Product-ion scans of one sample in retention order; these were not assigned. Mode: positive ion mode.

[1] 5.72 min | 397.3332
dominant [50-100%]:
317.2087
major [15-50%]:
318.2119
minor [4-15%]:
199.0712 254.1819 283.1854 295.1874 299.1611 319.2197 351.1840 395.2737

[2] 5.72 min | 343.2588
dominant [50-100%]:
163.0705 325.2112 341.2020
major [15-50%]:
95.0879 100.9557 231.1229 284.0971 301.1544 304.2318 306.1123

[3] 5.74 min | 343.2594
dominant [50-100%]:
325.2168 325.2709 326.2118 341.2025
major [15-50%]:
184.0603 191.2282 201.0896 308.0891 323.1984 341.2671

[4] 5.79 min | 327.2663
dominant [50-100%]:
105.0685 129.0678 133.0989 143.0839 159.1165 161.1323 171.1133 207.1369 291.2127 309.2214

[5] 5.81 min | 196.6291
dominant [50-100%]:
167.0880 194.1042
major [15-50%]:
98.1070 99.0315 129.0954 139.0500 143.0530 150.0547 176.0960 181.1712

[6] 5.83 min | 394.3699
dominant [50-100%]:
317.2087
major [15-50%]:
295.1880 318.2103
minor [4-15%]:
149.1273 151.1141 243.1130 283.9719 333.1879 360.1743 377.1992

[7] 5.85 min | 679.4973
dominant [50-100%]:
341.1785 359.1892
major [15-50%]:
342.1825 343.2274 360.1897 377.2003 643.4050 661.4241 662.4138
minor [4-15%]:
644.4116

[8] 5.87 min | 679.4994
dominant [50-100%]:
341.1775 359.1874
major [15-50%]:
342.1824 343.2227 360.1895 361.2304 377.2011 661.4097
minor [4-15%]:
360.2196 662.4145

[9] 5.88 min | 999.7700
dominant [50-100%]:
359.1872 679.4229 680.4237
major [15-50%]:
341.1763 342.1806 360.1909 365.2026 377.1967 681.4259 682.4393

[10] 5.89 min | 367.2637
dominant [50-100%]:
365.2060 365.2693
major [15-50%]:
305.2480 347.2604 348.2612 349.2151
minor [4-15%]:
191.0458 199.0737 302.1481 319.2596

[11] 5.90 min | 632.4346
dominant [50-100%]:
178.1209 247.1376 317.2094 325.2121 341.2173 343.2255 407.1893 492.7504 629.4067 629.4562

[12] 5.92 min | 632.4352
dominant [50-100%]:
108.0531 147.1198 171.1197 288.9289 333.1725 358.1465 450.2106 556.2295 562.2523 629.4601

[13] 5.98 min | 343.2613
dominant [50-100%]:
325.2155 327.2284 341.2086
major [15-50%]:
95.0836 133.1036 244.1440 257.2038 318.6862 323.1739 326.2159

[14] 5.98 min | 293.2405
dominant [50-100%]:
277.2173
major [15-50%]:
95.0875 157.1026 161.1285 179.1418 259.2068
minor [4-15%]:
67.0148 105.0667 278.2211 291.1917

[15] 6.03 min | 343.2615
dominant [50-100%]:
325.2155 327.2280
major [15-50%]:
156.0974 189.0982 298.9402 319.1977 330.1790 335.1471 341.2069 341.2663

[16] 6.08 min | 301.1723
dominant [50-100%]:
117.0717 149.0958 157.0964 161.1296 163.1488 173.0941 175.1435 201.1231 245.0738 285.2201

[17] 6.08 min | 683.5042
dominant [50-100%]:
65.9102 211.0569 291.0943 351.1913 366.2097 456.7062 553.3150 617.3831 641.4005 681.3716

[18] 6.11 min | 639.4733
dominant [50-100%]:
553.2960 637.3707
major [15-50%]:
213.1257 317.2102 372.1751 398.1626 494.1921 554.3104 585.6900 637.4120

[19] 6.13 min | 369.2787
dominant [50-100%]:
351.2287 367.2253
major [15-50%]:
174.1342 195.1050 197.8605 239.0633 251.1488 266.1843 349.2089 349.2814

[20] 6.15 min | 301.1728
dominant [50-100%]:
109.1003 131.0877 135.1201 141.0751 158.0981 187.1493 193.0841 201.1250 211.1466 234.1480

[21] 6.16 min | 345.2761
dominant [50-100%]:
327.2324 343.2232
major [15-50%]:
134.1112 142.0813 181.1053 207.0668 302.1421 304.1617 315.6678 325.2238

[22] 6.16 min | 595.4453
dominant [50-100%]:
468.3398
major [15-50%]:
112.0770 113.0771 196.1337 269.0453 317.2086 451.2906 455.0963 469.3455 562.3781

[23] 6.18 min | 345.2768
dominant [50-100%]:
327.2289 343.2254
major [15-50%]:
153.0872 169.1008 221.9527 227.0896 274.6944 302.1418 325.2102 330.7004

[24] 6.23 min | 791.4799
dominant [50-100%]:
413.2312 565.2932 579.2488 581.2686 609.2650 747.4018 756.3815 773.3879 789.4361
major [15-50%]:
236.0608

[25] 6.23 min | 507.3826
dominant [50-100%]:
155.0680 169.9843 172.1182 243.1722 314.1140 330.6715 350.2733 367.1067 437.1686 451.3093

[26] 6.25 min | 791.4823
dominant [50-100%]:
357.1622 609.2662 729.3951 747.4092 773.3922
major [15-50%]:
253.0881 451.2116 612.2663 730.3967 774.3920

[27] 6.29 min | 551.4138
dominant [50-100%]:
107.0853 177.0896 331.1808 333.1180 383.2613 385.1724 409.5018 444.1979 465.2368 549.2521

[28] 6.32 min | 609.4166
dominant [50-100%]:
217.1150 319.2337 334.1721 362.1369 393.1797 419.1855 456.3233 492.7290 530.2935 571.0716

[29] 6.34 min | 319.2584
dominant [50-100%]:
317.2092
minor [4-15%]:
142.0551 189.1259 197.1584 199.1470 228.1252 237.1319 271.1379 275.2058 283.2082

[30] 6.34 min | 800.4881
dominant [50-100%]:
268.1514
major [15-50%]:
243.1474 269.1517 380.3418 381.2327 442.1508 446.2379 447.2479 460.1671 569.3307

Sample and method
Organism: Cyanobacteria
Instrument: maXis
Preparation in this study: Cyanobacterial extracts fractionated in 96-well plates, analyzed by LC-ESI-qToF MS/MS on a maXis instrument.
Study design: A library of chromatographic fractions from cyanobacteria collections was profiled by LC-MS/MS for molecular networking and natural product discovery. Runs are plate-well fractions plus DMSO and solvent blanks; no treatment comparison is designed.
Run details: method: LC-ESI-qToF MS/MS, maXis
Title: Cyanobacteria
